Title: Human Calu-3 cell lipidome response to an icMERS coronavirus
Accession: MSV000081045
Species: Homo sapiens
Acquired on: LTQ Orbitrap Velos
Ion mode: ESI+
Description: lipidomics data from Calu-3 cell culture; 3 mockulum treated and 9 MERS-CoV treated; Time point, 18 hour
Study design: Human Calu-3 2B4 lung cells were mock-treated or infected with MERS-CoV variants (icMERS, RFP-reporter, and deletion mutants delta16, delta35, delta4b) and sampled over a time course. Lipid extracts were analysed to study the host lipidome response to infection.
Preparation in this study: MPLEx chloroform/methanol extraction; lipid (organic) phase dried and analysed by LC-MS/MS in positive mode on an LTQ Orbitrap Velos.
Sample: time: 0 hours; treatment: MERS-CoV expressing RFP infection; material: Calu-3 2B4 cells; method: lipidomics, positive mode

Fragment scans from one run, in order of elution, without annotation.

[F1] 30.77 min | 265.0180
247.191   100 / 206.054   18 / 177.090   15
137.160   9 / 150.955   8 / 207.173   8
149.134   7 / 123.087   7 / 97.063   7
109.109   7 / 135.084   6 / 163.144   6
121.089   5 / 209.126   5 / 205.192   5
95.000   5 / 111.091   4 / 248.137   4
81.072   3 / 165.103   3 / 181.111   3
219.148   2 / 125.064   2 / 208.111   2
229.092   2 / 195.125   2 / 225.084   2
204.263   2 / 201.175   2 / 169.072   2
222.951   2 / 222.215   2 / 155.011   1
236.180   1 / 115.032   1 / 167.144   1

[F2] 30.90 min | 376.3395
359.374   100 / 360.115   72 / 358.239   46
151.082   11 / 293.136   11 / 361.191   9
317.254   8 / 271.138   6 / 302.135   6
303.011   5 / 289.268   5 / 341.193   5
330.196   5 / 316.223   4 / 331.354   4
315.297   4 / 152.134   4 / 177.881   4
319.149   4 / 345.827   4 / 231.282   4
333.294   4 / 318.241   4 / 257.172   3
287.987   3 / 199.016   3 / 247.149   3
340.288   3 / 221.180   3 / 241.151   3
314.257   3 / 214.108   3 / 285.258   3
209.024   3 / 239.151   2 / 122.929   2

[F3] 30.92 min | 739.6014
722.465   100 / 681.586   86 / 679.286   54
680.517   52 / 721.544   51 / 697.265   43
723.458   42 / 641.581   40 / 708.757   37
619.526   37 / 642.400   29 / 615.549   28
655.322   27 / 709.614   27 / 654.253   26
513.543   25 / 677.244   21 / 729.950   20
437.285   20 / 706.609   20 / 665.485   20
568.367   19 / 695.518   19 / 703.237   18
298.126   18 / 553.511   17 / 558.724   16
717.220   15 / 470.231   15 / 710.665   15
476.194   15 / 361.428   14 / 345.424   14
241.216   14 / 719.862   13 / 403.341   12

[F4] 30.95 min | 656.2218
542.119   100 / 468.101   92 / 616.137   42
467.099   29 / 211.019   27 / 355.068   17
285.037   13 / 541.117   12 / 137.001   10
212.019   7 / 359.054   6 / 281.055   5
434.071   5 / 358.928   5 / 613.536   4
291.253   4 / 286.034   4 / 300.337   4
137.028   4 / 101.894   4 / 294.220   3

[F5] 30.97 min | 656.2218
371.087   100 / 445.148   36 / 355.101   31
223.005   23 / 542.206   22 / 593.163   16
468.187   11 / 638.547   6 / 639.484   6
206.974   6 / 210.949   5 / 297.131   5
429.129   3 / 225.027   3 / 541.189   3
281.076   3 / 467.099   3 / 389.147   2
211.930   2 / 616.261   2 / 372.009   2
577.266   2 / 286.226   2 / 285.086   2
571.418   1 / 443.973   1

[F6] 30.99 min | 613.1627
595.479   100 / 596.430   65 / 552.611   40
594.681   39 / 357.245   37 / 553.410   33
555.543   29 / 356.130   24 / 358.135   23
527.865   22 / 539.346   21 / 497.484   19
568.712   19 / 537.462   19 / 571.433   18
355.173   17 / 283.356   15 / 550.467   15
517.660   15 / 528.843   14 / 557.539   14
531.417   13 / 580.248   13 / 270.699   12
547.522   12 / 383.274   11 / 453.382   11
329.288   11 / 498.431   11 / 583.198   10
297.097   10 / 576.591   10 / 524.717   10
417.000   10 / 467.494   9 / 339.330   9

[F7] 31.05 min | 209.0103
192.984   100 / 191.192   64 / 149.076   29
167.036   19 / 194.015   10 / 151.126   9
194.986   8 / 181.117   8 / 168.073   6
153.134   5 / 192.129   5 / 113.136   5
123.069   4 / 121.105   4 / 166.131   3
173.088   3 / 111.069   3 / 135.078   3
108.989   2 / 141.042   2 / 199.022   2
99.074   2 / 177.089   1 / 97.066   1
150.059   1 / 198.194   1

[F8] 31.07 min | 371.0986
355.068   100 / 285.009   96 / 266.998   94
195.035   59 / 340.356   20 / 281.050   12
116.968   11 / 149.044   8 / 341.359   6
299.061   5 / 339.037   5 / 268.976   4
268.949   4 / 310.996   3 / 329.005   2
322.343   2 / 223.064   1 / 159.014   1
325.330   1

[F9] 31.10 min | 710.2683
692.374   100 / 693.498   52 / 625.327   47
635.581   36 / 636.533   34 / 371.164   29
675.502   23 / 223.218   21 / 329.254   18
563.761   16 / 637.311   16 / 592.752   12
665.858   12 / 671.642   12 / 445.007   12
650.406   11 / 587.079   10 / 674.799   10
678.935   10 / 351.208   10 / 673.612   10
521.635   10 / 525.366   9 / 311.362   9
612.616   8 / 477.365   8 / 496.516   8
564.669   8 / 634.608   8 / 679.733   8
611.530   8 / 669.036   7 / 626.279   7
644.190   7 / 443.323   7 / 284.272   7

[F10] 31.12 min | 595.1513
298.309   100 / 577.551   62 / 357.143   52
578.718   34 / 535.431   27 / 576.683   25
355.065   21 / 311.193   19 / 534.650   17
551.309   17 / 521.408   16 / 559.442   15
356.150   14 / 537.263   11 / 313.004   10
539.382   10 / 519.216   10 / 536.390   9
449.329   9 / 453.548   9 / 367.182   8
585.790   8 / 479.422   8 / 510.940   7
401.158   7 / 549.624   7 / 548.933   7
511.720   7 / 493.318   6 / 553.407   6
255.072   6 / 389.329   6 / 184.139   6
495.370   6 / 210.127   5 / 362.428   5

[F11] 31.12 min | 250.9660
241.987   100 / 223.976   42 / 227.925   15
233.191   8 / 233.223   8 / 179.071   7
233.152   7 / 144.927   7 / 227.163   6
92.879   6 / 135.135   5 / 191.109   5
149.093   5

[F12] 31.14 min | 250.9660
233.162   100 / 123.063   35 / 175.083   25
215.142   23 / 191.205   17 / 209.140   15
234.129   12 / 135.050   11 / 195.228   10
205.222   10 / 232.168   10 / 151.176   8
187.091   8 / 111.053   6 / 177.190   5
137.043   5 / 153.087   5 / 228.110   5
117.133   4 / 199.150   4 / 129.126   4
149.175   4 / 139.168   4 / 138.168   3
204.247   3 / 121.096   3 / 236.249   3
81.034   3 / 210.127   3 / 161.125   2
181.173   2 / 145.065   2 / 180.226   2
141.096   2 / 166.999   2 / 159.180   2

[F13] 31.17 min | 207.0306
189.067   100 / 192.920   86 / 129.110   38
165.959   31 / 165.041   31 / 119.081   29
123.031   17 / 161.042   14 / 151.045   13
196.969   13 / 135.118   12 / 120.990   12
147.051   12 / 131.171   11 / 137.153   10
194.005   9 / 91.123   8 / 109.149   8
124.059   8 / 149.036   6 / 163.130   5
111.077   5 / 114.959   5 / 164.187   5
160.018   4 / 178.133   2 / 125.102   2
81.039   2 / 148.026   2 / 171.151   1
145.155   1

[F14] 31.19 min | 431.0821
343.048   100 / 342.050   18 / 320.929   16
341.003   14 / 413.373   14 / 311.256   12
361.066   11 / 318.850   11 / 359.165   4
371.205   4 / 414.332   3 / 343.981   3
209.017   3 / 312.356   3 / 373.152   3
360.207   2 / 403.425   2 / 375.315   2
149.075   2 / 317.158   1 / 237.106   1
390.022   1 / 347.208   1 / 305.365   1

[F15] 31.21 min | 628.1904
371.067   100 / 445.121   38 / 223.004   37
593.070   28 / 355.069   21 / 206.991   9
610.641   5 / 241.011   4 / 297.058   3
224.983   3 / 389.147   3 / 611.378   3
341.392   2 / 609.490   2 / 429.160   2
209.025   1

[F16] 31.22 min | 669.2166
651.561   100 / 652.433   70 / 609.389   58
584.351   38 / 571.583   32 / 625.347   30
385.039   30 / 544.633   25 / 311.324   25
643.264   23 / 611.262   21 / 295.308   16
475.041   15 / 575.072   15 / 585.107   14
556.779   12 / 484.592   12 / 553.390   12
445.262   11 / 573.337   10 / 591.754   10
340.020   10 / 633.636   10 / 476.029   10
363.289   10 / 391.293   10 / 595.362   9
481.309   9 / 634.574   9 / 381.209   9
403.035   9 / 367.743   9 / 515.527   8
405.349   8 / 650.125   8 / 529.209   8

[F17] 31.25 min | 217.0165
156.987   100 / 199.113   79 / 155.066   57
173.074   56 / 175.956   15 / 175.109   14
158.090   10 / 114.129   9 / 115.023   7
159.102   7 / 111.060   6 / 189.200   6
133.033   5 / 161.125   5 / 121.106   5
176.980   3 / 198.208   2 / 87.065   2
180.186   2 / 201.009   2 / 147.084   2
81.064   2 / 160.186   1 / 83.078   1

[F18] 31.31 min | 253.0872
235.156   100 / 195.013   76 / 211.043   69
59.008   59 / 193.079   32 / 236.232   16
196.122   15 / 169.025   13 / 179.187   7
207.190   6 / 197.130   6 / 189.203   6
138.127   5 / 165.210   5 / 137.142   5
183.127   4 / 175.099   4 / 177.069   4
181.112   4 / 123.043   4 / 97.073   3
125.090   3 / 153.133   3 / 151.118   3
111.056   3 / 210.122   3 / 218.085   2
127.100   2 / 194.136   2 / 139.070   2
82.990   2 / 99.086   2 / 130.998   2
115.094   1 / 140.058   1 / 191.106   1

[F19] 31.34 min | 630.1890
373.099   100 / 595.234   63 / 371.209   50
372.143   43 / 447.133   42 / 223.005   37
517.408   22 / 225.017   21 / 357.107   19
613.352   17 / 612.538   17 / 355.121   13
445.158   12 / 446.193   12 / 611.446   12
224.043   11 / 356.072   10 / 518.417   9
207.048   8 / 594.302   8 / 389.309   6
209.032   6 / 570.438   6 / 431.346   6
572.476   6 / 345.425   4 / 553.517   3
241.057   3 / 243.096   3 / 420.403   3
298.164   3 / 472.725   3 / 225.926   3
610.736   3 / 586.402   3 / 555.772   3

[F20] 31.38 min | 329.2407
311.062   100 / 252.954   92 / 298.238   65
255.003   51 / 251.030   42 / 299.296   20
197.096   18 / 312.195   17 / 137.047   17
268.295   16 / 183.084   16 / 195.027   13
269.222   13 / 209.084   12 / 271.094   9
175.027   9 / 217.076   9 / 273.081   8
267.212   7 / 246.786   6 / 283.215   6
252.040   6 / 293.197   5 / 287.092   5
176.973   5 / 187.101   5 / 203.052   5
143.037   4 / 181.101   4 / 99.043   4
237.107   4 / 220.950   4 / 309.709   4
189.022   4 / 231.197   3 / 280.247   3

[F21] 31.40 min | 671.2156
653.670   100 / 573.548   63 / 611.424   54
595.497   51 / 613.282   50 / 551.492   48
520.297   40 / 628.607   28 / 365.141   28
652.645   26 / 313.339   18 / 572.600   17
597.397   16 / 477.340   16 / 439.236   16
380.248   14 / 283.257   12 / 404.368   12
654.527   12 / 534.862   12 / 433.378   11
577.510   11 / 481.525   10 / 640.890   10
609.723   10 / 599.629   10 / 635.865   10
329.277   10 / 539.522   10 / 386.369   10
306.868   9 / 586.232   9 / 239.089   9
537.540   9 / 590.524   9 / 625.674   9

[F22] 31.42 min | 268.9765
251.158   100 / 233.268   38 / 187.004   19
252.244   15 / 209.207   7 / 250.254   7
207.137   5 / 211.042   5 / 123.032   5
227.115   5 / 223.211   4 / 137.118   4
171.152   4 / 181.200   4 / 163.172   3
139.072   3 / 127.052   3 / 237.275   3
234.260   3 / 167.141   3 / 179.037   2
195.130   2 / 149.188   2 / 197.147   2
151.193   2 / 225.194   2 / 81.076   2
95.045   2 / 96.985   2 / 177.898   1
123.974   1 / 141.119   1 / 193.981   1
121.017   1 / 224.221   1 / 125.104   1

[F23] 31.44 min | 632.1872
519.458   100 / 614.537   38 / 520.451   33
613.609   25 / 597.066   17 / 476.523   17
574.519   14 / 572.469   13 / 615.407   12
449.232   10 / 373.156   10 / 587.523   9
225.043   8 / 347.344   8 / 447.275   7
375.146   7 / 477.537   7 / 374.138   7
571.445   6 / 573.590   6 / 348.122   6
595.508   5 / 489.487   5 / 364.429   5
372.146   4 / 359.128   4 / 518.583   4
365.372   4 / 589.726   4 / 448.324   4
406.382   4 / 438.306   4 / 543.570   4
223.089   4 / 224.080   4 / 575.317   3

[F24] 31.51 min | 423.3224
405.398   100 / 382.314   28 / 363.290   26
406.217   16 / 375.438   10 / 414.973   9
361.447   9 / 140.109   8 / 349.361   6
387.431   6 / 367.382   5 / 335.270   5
380.354   5 / 323.333   4 / 364.179   4
339.197   4 / 365.342   4 / 366.269   3
311.246   3 / 239.223   3 / 293.316   3
195.076   3 / 127.044   3 / 281.276   3
321.196   3 / 351.386   3 / 267.275   3
291.243   3 / 151.124   2 / 295.280   2
379.206   2 / 378.414   2 / 393.897   2
347.300   2 / 395.375   2 / 341.324   2

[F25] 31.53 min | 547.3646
529.455   100 / 530.347   46 / 489.372   22
487.393   21 / 511.301   15 / 353.223   11
486.552   11 / 528.674   9 / 443.372   9
485.243   7 / 488.402   7 / 241.034   7
431.354   6 / 295.093   6 / 262.959   6
504.376   6 / 462.124   5 / 473.346   5
309.142   5 / 501.394   5 / 417.287   5
524.801   5 / 512.101   4 / 471.477   4
505.369   4 / 411.338   4 / 255.059   4
426.836   4 / 457.303   4 / 491.433   4
354.337   4 / 387.347   4 / 305.106   4
435.232   4 / 459.212   4 / 399.356   4

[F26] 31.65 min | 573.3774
555.462   100 / 513.321   42 / 515.337   36
554.531   29 / 514.330   20 / 556.489   19
267.092   16 / 564.050   14 / 499.394   12
529.347   12 / 379.354   10 / 516.060   10
531.419   10 / 537.650   10 / 541.545   10
367.331   10 / 311.288   10 / 485.463   10
369.161   10 / 452.515   9 / 527.473   8
441.296   8 / 455.422   8 / 471.363   8
491.375   8 / 429.505   8 / 401.370   7
489.307   7 / 465.351   7 / 488.425   6
511.499   6 / 425.284   6 / 487.681   6
474.553   6 / 195.189   6 / 435.701   5

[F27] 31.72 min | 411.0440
216.978   100 / 329.261   44 / 393.270   10
392.422   6 / 351.282   4 / 394.406   2
350.393   1 / 355.379   1 / 353.293   1

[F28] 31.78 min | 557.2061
540.229   100 / 539.607   49 / 183.031   25
357.262   24 / 538.612   21 / 472.134   20
339.974   18 / 499.505   11 / 452.479   6
363.266   5 / 497.416   5 / 515.570   4
498.892   4 / 469.392   3 / 521.364   3
496.736   3 / 542.942   3 / 511.540   3
269.197   3 / 217.051   2 / 425.407   2
500.250   2 / 513.543   2 / 439.175   2
483.397   2 / 522.436   2 / 473.194   2
259.148   2 / 400.873   2 / 471.275   2
164.980   2 / 253.213   2 / 501.282   2
311.281   2 / 481.345   2 / 371.313   2

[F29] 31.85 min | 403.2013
347.171   100 / 385.359   10 / 291.061   5
348.214   5 / 283.281   4 / 384.467   4
329.185   3 / 197.036   1 / 386.316   1
146.112   1 / 343.193   1 / 367.444   1
311.319   1 / 217.224   1

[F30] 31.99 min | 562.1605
544.492   100 / 543.521   68 / 502.434   49
517.389   40 / 545.442   34 / 516.426   33
501.592   33 / 361.324   33 / 503.451   19
552.959   13 / 500.719   13 / 487.413   13
504.414   12 / 499.563   11 / 534.706   9
527.501   9 / 461.468   9 / 471.478   8
390.449   8 / 475.284   8 / 518.472   8
443.350   7 / 473.362   7 / 277.161   7
362.314   6 / 554.103   6 / 514.998   6
255.047   5 / 433.359   5 / 519.971   5
446.403   5 / 328.337   5 / 485.443   5
368.288   5 / 520.627   5 / 474.474   5

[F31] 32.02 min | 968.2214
594.250   100 / 612.239   23 / 340.045   11
950.430   6 / 951.232   3 / 910.616   3
566.266   3 / 595.242   2 / 593.231   2
909.745   2 / 949.271   1 / 683.462   1
848.839   1 / 882.796   1 / 884.051   1
867.521   1

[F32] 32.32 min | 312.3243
294.232   100 / 256.253   89 / 240.226   86
295.217   51 / 239.274   30 / 276.320   27
253.277   24 / 267.259   19 / 277.281   14
252.203   14 / 242.262   10 / 268.284   10
270.111   10 / 98.128   9 / 81.103   8
284.229   8 / 181.133   8 / 109.093   8
164.861   7 / 249.264   7 / 227.027   7
257.311   7 / 198.215   6 / 186.194   6
228.128   6 / 185.002   6 / 136.171   6
83.117   5 / 164.074   5 / 271.207   5
241.261   5 / 124.137   5 / 296.207   5
224.205   5 / 251.212   5 / 266.293   5

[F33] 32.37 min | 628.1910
371.043   100 / 341.291   49 / 445.150   44
223.018   39 / 611.461   36 / 593.300   31
610.564   30 / 355.139   30 / 543.030   28
453.214   19 / 342.284   17 / 592.685   16
609.607   14 / 583.590   13 / 555.492   9
619.616   8 / 569.335   8 / 570.599   8
597.944   7 / 486.096   7 / 573.547   6
365.246   6 / 575.534   6 / 565.284   6
249.185   6 / 389.183   6 / 567.182   5
584.417   5 / 568.242   5 / 206.981   5
454.222   5 / 333.170   5 / 435.268   5
323.136   5 / 429.367   5 / 540.188   5

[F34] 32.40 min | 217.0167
157.032   100 / 155.098   53 / 173.057   52
199.055   51 / 175.115   16 / 115.080   13
189.179   12 / 155.901   7 / 161.189   7
158.078   6 / 175.948   5 / 111.131   4
171.086   3 / 181.136   2 / 152.118   2
147.015   2 / 200.100   2 / 114.128   2
153.096   1 / 129.119   1 / 124.900   1

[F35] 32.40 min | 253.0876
168.983   100 / 196.169   70 / 108.926   30
116.967   22 / 229.922   21 / 195.035   21
236.199   18 / 138.127   16 / 139.110   15
178.158   15 / 193.003   14 / 235.166   14
211.029   13 / 239.917   11 / 132.963   11
150.955   9 / 98.095   8 / 150.974   8
207.175   7 / 126.936   7 / 165.209   7
178.901   7 / 156.816   6 / 197.120   6
145.849   6

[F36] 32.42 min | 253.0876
235.165   100 / 211.007   79 / 195.102   70
193.010   34 / 196.198   20 / 59.054   19
236.286   16 / 217.277   12 / 207.191   7
109.064   6 / 169.073   6 / 175.018   6
151.073   5 / 137.172   5 / 197.139   4
111.081   4 / 112.076   4 / 171.084   3
129.040   3 / 97.120   3 / 210.173   3
139.099   3 / 177.042   3 / 83.045   3
183.159   3 / 218.133   3 / 208.235   3
211.951   2 / 181.007   2 / 147.054   2
141.165   2 / 121.021   2 / 225.177   2
166.056   2 / 209.098   2 / 189.219   2

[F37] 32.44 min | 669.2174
651.338   100 / 571.501   98 / 583.980   60
545.468   52 / 650.413   46 / 652.120   41
634.555   35 / 611.387   35 / 609.344   34
484.455   31 / 620.982   27 / 593.514   26
625.558   25 / 584.933   24 / 652.762   20
329.203   18 / 295.318   17 / 597.735   17
534.423   17 / 627.347   17 / 150.913   16
595.919   15 / 523.303   15 / 463.531   14
532.191   14 / 323.197   14 / 655.424   14
638.181   13 / 447.300   13 / 582.678   13
603.296   13 / 384.762   12 / 612.357   11
311.960   11 / 497.478   11 / 643.037   11

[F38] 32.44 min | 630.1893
518.403   100 / 454.975   54 / 238.998   21
128.953   18 / 140.143   16 / 476.405   15
100.111   14 / 142.835   11 / 279.910   11
164.987   10 / 405.275   10 / 341.293   10
248.176   10 / 367.734   9 / 447.668   9

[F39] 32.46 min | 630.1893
518.460   100 / 517.506   32 / 612.621   29
475.444   13 / 613.533   12 / 476.514   11
371.153   11 / 611.825   11 / 490.350   10
594.978   10 / 373.197   8 / 544.952   8
570.351   6 / 341.698   5 / 491.379   5
239.009   4 / 357.148   4 / 455.032   4
431.404   4 / 558.512   4 / 446.266   4
585.416   4 / 586.465   4 / 543.467   4
572.656   3 / 515.417   3 / 569.371   3
503.589   3 / 225.073   3 / 571.338   3
590.676   3 / 447.206   3 / 527.644   3
223.101   3 / 615.736   3 / 519.365   3

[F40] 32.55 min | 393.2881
281.111   100 / 148.914   90 / 149.917   84
280.135   70 / 150.944   46 / 113.041   33
375.363   31 / 335.268   20 / 114.022   19
167.926   18 / 166.936   18 / 279.081   14
168.921   13 / 263.136   12 / 262.157   11
376.333   10 / 115.066   9 / 72.084   7
261.095   6 / 333.176   6 / 357.290   5
374.391   4 / 351.373   4 / 251.222   2
123.028   2 / 239.201   2 / 295.204   2
235.051   2 / 109.107   2 / 177.200   2
137.058   2 / 165.108   2 / 111.111   2
347.322   2 / 125.076   1 / 293.210   1
